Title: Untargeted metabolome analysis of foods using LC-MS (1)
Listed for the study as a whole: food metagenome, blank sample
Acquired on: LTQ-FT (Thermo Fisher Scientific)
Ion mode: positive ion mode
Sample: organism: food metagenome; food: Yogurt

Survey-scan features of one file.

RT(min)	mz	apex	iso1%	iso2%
31.34	198.185	1.7e4	-	-
31.41	546.747	3.2e5	-	-
31.41	618.611	1.5e5	-	-
31.41	739.389	2.3e4	-	-
31.41	473.516	1.8e4	-	-
31.47	424.551	3.1e5	-	-
31.47	636.821	2.6e5	-	-
31.47	379.711	7.5e4	41	-
31.47	516.262	7.3e4	58	-
31.47	510.025	3.9e4	-	-
31.55	543.952	8.5e4	-	-
31.55	509.776	4.4e4	94	-
31.63	340.684	3.0e5	37	-
31.63	659.804	1.9e5	66	-
31.63	680.362	8.8e4	-	-
31.63	604.335	3.4e4	-	-
31.70	612.312	2.8e5	117	-
31.70	328.666	1.3e5	42	-
31.70	1027.552	1.1e5	-	-
31.70	658.330	8.8e4	-	-
31.70	651.326	7.0e4	-	-
31.70	516.974	5.9e4	-	-
31.70	481.134	5.6e4	-	-
31.70	962.241	5.4e4	-	-
31.70	959.673	5.3e4	-	-
31.70	673.221	5.0e4	-	-
31.76	405.234	1.7e5	-	-
31.76	650.986	1.2e5	-	-
31.76	750.201	6.9e4	-	-
31.76	614.738	6.6e4	-	-
31.76	964.822	5.9e4	-	-
31.76	967.406	5.7e4	-	-
31.76	839.162	3.9e4	-	-
31.76	673.332	2.9e4	-	-
31.83	530.234	2.6e5	45	-
31.83	665.334	2.5e5	-	-
31.83	333.171	1.8e5	-	-
31.83	333.421	9.1e4	-	-
31.83	800.178	6.4e4	-	-
31.91	661.918	3.2e5	-	-
